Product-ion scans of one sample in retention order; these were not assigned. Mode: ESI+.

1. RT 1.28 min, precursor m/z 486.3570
strong (>30%): 88.112 486.354
medium (5-30%): 399.252 405.374 415.356 433.372 451.378 469.387
weak (<5%): 387.334 391.347 391.375 423.383 469.255 469.352

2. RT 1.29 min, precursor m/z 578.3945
strong (>30%): 520.340
medium (5-30%): 184.072 502.331 578.393

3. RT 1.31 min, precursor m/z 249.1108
strong (>30%): 133.064 249.112
medium (5-30%): 105.072 151.077
weak (<5%): 231.111 231.168

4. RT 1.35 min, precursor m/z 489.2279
strong (>30%): 489.227
medium (5-30%): 59.063 472.282
weak (<5%): 105.069 119.086 392.343 416.215 418.378 431.160 454.345 454.416 471.351

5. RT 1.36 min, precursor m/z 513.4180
strong (>30%): 442.377 453.154 478.394 496.409 513.424
medium (5-30%): 59.062 281.253 432.397 454.236 459.374 460.361 460.395 477.398 495.381

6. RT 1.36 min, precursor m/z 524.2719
strong (>30%): 481.235 524.276
medium (5-30%): 463.224
weak (<5%): 184.071 187.081 199.114 361.271 383.268 489.366 489.407 506.326 506.361 507.257 507.359

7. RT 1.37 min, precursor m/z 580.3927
strong (>30%): 522.344
medium (5-30%): 184.071 301.143 302.147 504.340 521.346
weak (<5%): 185.075

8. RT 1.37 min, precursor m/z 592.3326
strong (>30%): 592.333
medium (5-30%): 533.267
weak (<5%): 59.061 104.107 146.978 178.125 387.297 449.289 551.365 557.442 562.312 574.420 575.393 575.427

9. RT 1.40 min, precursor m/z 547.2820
strong (>30%): 184.073 547.281
medium (5-30%): 59.062 185.076 404.238 529.350 530.378
weak (<5%): 104.107 119.086 124.999 403.226

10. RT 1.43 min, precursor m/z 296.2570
strong (>30%): 149.023
medium (5-30%): 205.086 279.161
weak (<5%): 296.259

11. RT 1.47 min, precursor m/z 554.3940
strong (>30%): 496.341
medium (5-30%): 184.074 554.393
weak (<5%): 519.407

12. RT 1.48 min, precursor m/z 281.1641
strong (>30%): 149.022 150.026 151.027
medium (5-30%): 206.090 207.093 281.167
weak (<5%): 121.027

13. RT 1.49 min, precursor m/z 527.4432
strong (>30%): 527.441
medium (5-30%): 59.063
weak (<5%): 184.071 319.203 424.241 469.318 479.261 491.301 492.383 510.322 510.396 518.356 519.314 525.747

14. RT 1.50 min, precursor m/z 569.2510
strong (>30%): 510.263 569.254
medium (5-30%): 104.107 146.980 184.072 509.258 509.279
weak (<5%): 319.125 496.353 567.527

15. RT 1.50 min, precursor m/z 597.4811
strong (>30%): 597.481
medium (5-30%): 59.062 496.336
weak (<5%): 184.070 319.114 319.230 497.333 517.347 517.368 579.385 580.171 580.329 580.423 580.487

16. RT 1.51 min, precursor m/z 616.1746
strong (>30%): 616.174
medium (5-30%): 518.323 534.294 557.161
weak (<5%): 262.079 453.180 453.201 459.246 475.226 483.219 496.380 498.165 513.188 556.275

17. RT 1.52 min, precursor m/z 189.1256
strong (>30%): 133.064 189.126
medium (5-30%): 77.040 79.058 105.069 172.093

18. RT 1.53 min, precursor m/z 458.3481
strong (>30%): 315.180 441.324 458.351
medium (5-30%): 121.064 133.087 165.095 209.116 291.230 405.338
weak (<5%): 89.058 271.161 281.250 377.346 423.360

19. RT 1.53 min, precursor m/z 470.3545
strong (>30%): 416.358 434.370
medium (5-30%): 291.224 292.238 332.340 350.346 368.354 368.368 370.736 398.347 406.379 435.345 452.384 453.363

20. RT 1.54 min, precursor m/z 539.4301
strong (>30%): 503.413 521.419 539.430
medium (5-30%): 379.279 391.355 467.388 485.409 504.414 522.417

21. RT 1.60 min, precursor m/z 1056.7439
strong (>30%): 518.323 1056.748
medium (5-30%): 459.248

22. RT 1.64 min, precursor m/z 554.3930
strong (>30%): 496.341
medium (5-30%): 184.073 478.330 554.395

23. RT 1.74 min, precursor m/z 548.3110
strong (>30%): 548.310
medium (5-30%): 184.073 489.239
weak (<5%): 162.954 488.318 507.282 507.328 530.362 531.176 531.206 531.263 531.274 531.339 531.393

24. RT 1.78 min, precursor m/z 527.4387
strong (>30%): 527.435
medium (5-30%): 59.063 327.192 328.211 468.291
weak (<5%): 268.210 287.200 456.347 467.199 468.263 509.359 510.355 510.380 522.364

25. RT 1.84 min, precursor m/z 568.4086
strong (>30%): 510.356
medium (5-30%): 184.073 568.409
weak (<5%): 492.341

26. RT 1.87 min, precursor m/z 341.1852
strong (>30%): 341.187
medium (5-30%): 281.172
weak (<5%): 152.057 153.066 229.040 239.200 265.061 281.241 323.196 323.269 324.248

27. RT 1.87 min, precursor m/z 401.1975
strong (>30%): 401.199
medium (5-30%): 319.193 341.184
weak (<5%): 59.065 228.093 281.180 282.179 319.212 341.096 359.183 366.343 384.358

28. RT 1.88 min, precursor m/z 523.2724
strong (>30%): 184.072 505.349 523.268
medium (5-30%): 59.062 104.105 185.076 505.426
weak (<5%): 105.110 125.001 340.295 487.421

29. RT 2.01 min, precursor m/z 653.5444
strong (>30%): 653.550
medium (5-30%): 123.092
weak (<5%): 59.061 185.083 203.140 474.270 510.373 533.332 549.313 571.241 593.206 593.249 595.321 597.099

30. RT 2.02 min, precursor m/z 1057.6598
strong (>30%): 1057.665
medium (5-30%): 548.311 569.231
weak (<5%): 489.238 531.274 532.274 532.341 533.348 549.313

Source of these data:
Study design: Plasma from patients in an intensive weight management clinic was profiled by untargeted metabolomics. Patients differed in glycemic status (normoglycemic, pre-diabetic, diabetic) and in the presence of neuropathy. The design supports comparing these groups.
Method: reversed-phase LC-MS QTOF positive mode
Run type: pooled QC
Study: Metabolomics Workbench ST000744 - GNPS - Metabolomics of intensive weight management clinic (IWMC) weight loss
